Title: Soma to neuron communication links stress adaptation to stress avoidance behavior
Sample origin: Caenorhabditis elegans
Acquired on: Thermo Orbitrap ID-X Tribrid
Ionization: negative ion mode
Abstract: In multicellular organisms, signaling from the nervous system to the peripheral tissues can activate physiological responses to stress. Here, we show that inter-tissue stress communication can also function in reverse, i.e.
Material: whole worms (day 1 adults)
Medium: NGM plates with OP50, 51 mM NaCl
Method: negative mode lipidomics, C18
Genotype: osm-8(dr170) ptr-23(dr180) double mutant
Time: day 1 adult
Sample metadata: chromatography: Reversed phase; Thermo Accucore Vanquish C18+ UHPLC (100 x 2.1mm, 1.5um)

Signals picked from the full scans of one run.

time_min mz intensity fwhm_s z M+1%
18.55 427.197 5.6e4 114 - -
18.55 487.218 5.6e4 58 - -
18.55 457.208 5.4e4 35 - -
18.55 445.280 5.3e4 20 - -
18.55 410.167 4.7e4 9 - -
18.55 499.291 4.5e4 27 - -
18.55 452.177 4.3e4 56 - -
18.55 491.213 4.3e4 26 - -
18.55 498.219 4.3e4 18 - -
18.55 436.182 4.3e4 123 - -
18.55 389.145 4.2e4 17 - -
18.57 697.610 2.9e5 8 - -
18.57 271.082 5.3e4 17 - -
18.57 547.276 5.2e4 119 - -
18.57 290.133 5.0e4 17 - -
18.63 297.047 1.5e5 6 - -
18.63 418.216 4.5e4 122 - -
18.65 313.078 3.5e5 6 - -
18.65 980.768 1.6e5 8 1 72
18.65 255.048 4.2e4 11 - -
18.68 954.752 1.3e5 6 1 70
18.68 901.737 1.1e5 9 - -
18.68 283.255 4.7e4 37 - -
18.70 652.624 2.4e5 6 - -
18.70 305.023 1.5e5 167 - -
18.70 832.480 1.4e5 5 - -
18.70 475.291 4.8e4 111 - -
18.70 794.648 4.4e4 6 - -
18.73 778.617 3.4e5 11 1 55
18.73 810.682 1.8e5 5 - -
18.73 487.255 6.9e4 129 - -
18.73 494.224 5.9e4 35 - -
18.73 1493.949 5.7e4 12 1 85
18.73 343.249 5.2e4 125 - -
18.73 517.229 4.8e4 14 - -
18.73 371.244 4.6e4 111 - -
18.73 423.384 4.5e4 40 - -
18.73 330.164 4.4e4 41 - -
18.75 670.591 3.8e5 6 1 43
18.75 756.651 3.7e5 6 1 44
18.75 634.613 3.0e5 6 1 45
18.75 776.638 1.9e5 6 - -
18.75 748.606 1.6e5 6 - -
18.75 814.584 1.3e5 6 1 57
18.75 680.620 1.2e5 6 - -
18.75 463.255 7.1e4 24 - -
18.75 509.260 6.3e4 11 - -
18.75 297.171 6.1e4 122 - -
18.75 325.129 5.6e4 50 - -
18.75 285.036 4.9e4 52 - -
18.75 393.176 4.7e4 20 - -
18.78 814.632 3.6e5 8 1 47
18.78 403.270 5.3e4 93 - -
18.78 383.171 5.2e4 76 - -
18.80 856.633 3.0e5 6 1 64
18.80 838.675 2.8e5 8 1 45
18.80 818.687 1.9e5 6 1 49
18.80 890.662 9.5e4 8 - -
18.80 1007.786 5.9e4 12 - -
18.83 1028.768 2.5e5 8 1 71
18.83 1002.752 1.5e5 8 1 73
18.83 695.583 1.2e5 9 1 50
18.83 759.478 1.2e5 11 2 86
18.83 721.598 6.4e4 12 1 60
18.83 1006.783 5.3e4 27 - -
18.85 946.756 1.7e5 6 - -
18.85 289.030 5.0e4 9 - -
18.88 968.767 9.6e4 6 - -
18.88 1014.788 4.6e4 6 - -
18.91 1030.780 1.5e5 11 - -
18.93 772.486 3.0e5 14 2 99
18.98 820.664 3.5e5 5 - -
18.98 313.078 3.0e5 8 - -
18.98 779.676 3.0e5 6 - -
18.98 800.676 2.3e5 6 - -
18.98 297.047 1.2e5 9 - -
18.98 531.317 5.3e4 108 - -
18.98 325.311 4.5e4 40 - -
18.98 413.327 4.2e4 79 - -
19.01 711.625 2.4e5 6 - -
19.01 828.648 1.3e5 9 1 40
19.01 373.223 7.4e4 75 - -
19.01 575.307 4.4e4 18 - -
19.03 665.572 3.1e5 6 - -
19.03 773.662 2.7e5 6 - -
19.03 852.690 1.1e5 6 - -
19.03 347.207 4.9e4 140 - -
19.03 429.176 4.6e4 93 - -
19.06 1016.768 2.3e5 6 1 67
19.06 1004.767 7.2e4 8 - -
19.06 978.751 5.0e4 9 - -
19.06 366.270 4.9e4 50 - -
19.06 297.207 4.6e4 101 - -
19.06 462.242 4.1e4 62 - -
19.08 699.625 3.7e5 6 - -
19.08 672.606 1.2e5 6 - -
19.08 766.988 7.0e4 6 - -
19.08 796.613 6.4e4 9 - -
19.08 325.275 4.9e4 11 - -
19.11 811.703 3.6e5 6 1 54
19.11 726.662 3.6e5 6 1 48
19.11 922.400 3.6e5 6 1 56
19.11 884.454 3.1e5 6 1 49
19.11 994.783 2.1e5 8 1 62
19.11 798.394 1.7e5 6 - -
19.11 1495.965 1.0e5 12 1 66
19.11 387.026 9.3e4 105 - -
19.11 256.200 6.5e4 117 - -
19.11 521.260 4.8e4 95 - -
19.11 1020.798 4.5e4 15 - -
19.11 399.330 4.1e4 26 - -
19.13 969.770 7.1e4 15 - -
19.13 403.161 5.5e4 88 - -
19.13 401.254 5.3e4 123 - -
19.13 453.234 4.8e4 66 - -
19.16 838.622 3.4e5 6 1 61
19.16 711.625 3.3e5 6 - -
19.16 800.677 3.3e5 9 1 55
19.16 469.029 4.4e4 35 - -
19.18 773.662 3.1e5 6 1 54
19.18 964.773 1.6e5 6 - -
19.18 272.122 4.5e4 154 - -
19.21 854.663 2.1e5 6 1 54
19.21 760.486 1.6e5 11 2 93
19.21 746.643 1.5e5 18 1 52
19.21 315.108 5.1e4 138 - -
19.21 531.244 4.2e4 76 - -
19.24 992.767 5.7e4 20 - -
19.24 283.256 5.1e4 8 - -
19.24 371.280 4.9e4 105 - -
19.26 709.598 4.9e4 6 - -
19.26 1042.784 4.9e4 12 - -
19.29 313.078 2.7e5 6 - -
19.29 1008.799 1.6e5 6 1 53
19.29 297.047 1.1e5 5 - -
19.29 679.588 8.6e4 6 1 58
19.29 954.752 7.4e4 11 1 77
19.31 711.670 3.1e5 6 - -
19.31 773.494 2.4e5 12 2 124
19.31 982.783 1.8e5 8 1 67
19.31 990.788 5.6e4 9 - -
19.34 966.788 1.6e5 6 - -
19.36 783.635 6.4e4 9 - -
19.39 1006.783 1.7e5 8 1 72
19.41 931.760 7.0e4 8 - -
19.41 515.286 5.2e4 104 - -
19.41 970.779 5.0e4 9 - -
19.41 353.160 4.5e4 66 - -
19.41 325.275 4.3e4 71 - -
19.44 868.679 1.0e5 6 - -
19.44 369.264 5.3e4 91 - -
19.44 299.223 5.1e4 118 - -
19.44 341.123 4.1e4 96 - -
19.46 355.249 4.8e4 142 - -
19.49 740.677 3.6e5 6 1 46
19.49 978.788 1.1e5 6 1 91
19.49 952.772 8.1e4 12 - -
19.49 1018.783 6.6e4 14 1 75
19.52 754.693 3.5e5 8 - -
19.52 980.767 1.5e5 12 1 75
19.52 1497.979 6.4e4 11 1 78
19.52 728.559 4.4e4 23 - -
19.52 413.290 4.3e4 96 - -
19.54 787.677 2.2e5 5 - -
19.54 842.663 1.4e5 6 1 67
19.54 260.122 6.9e4 145 - -
19.54 501.307 4.8e4 116 - -
19.57 313.078 2.9e5 6 - -
19.57 761.493 1.3e5 9 2 86
19.57 297.047 9.2e4 6 - -
19.57 461.275 6.6e4 165 - -
19.57 945.775 5.3e4 14 - -
19.57 455.228 4.6e4 81 - -
19.59 980.803 1.5e5 8 1 69
19.59 679.588 1.1e5 14 - -
19.62 723.614 1.2e5 8 - -
19.62 954.788 1.0e5 12 1 64
19.64 992.804 1.4e5 15 1 75
19.67 994.783 3.1e5 12 1 75
19.67 774.501 1.6e5 11 2 124
19.67 1022.814 1.3e5 8 1 58
19.69 856.679 3.6e5 8 1 48
19.69 968.767 1.6e5 8 1 61
19.69 766.692 1.5e5 11 1 54
19.69 583.512 1.1e5 8 - -
19.72 493.499 2.9e5 8 1 32
19.72 798.718 2.5e5 5 1 60
19.72 283.273 5.0e4 34 - -
19.72 421.244 4.2e4 125 - -
19.72 340.293 4.2e4 85 - -
19.74 389.291 9.9e4 129 - -
19.74 1044.798 8.9e4 8 - -
19.74 933.775 5.4e4 15 - -
19.74 943.759 4.9e4 9 - -
19.77 313.078 2.3e5 6 - -
19.77 1020.798 1.2e5 14 1 50
19.77 290.133 4.2e4 83 - -
19.79 1014.788 3.5e5 6 1 73
19.79 950.431 3.1e5 6 1 54
19.79 754.692 2.3e5 6 1 55
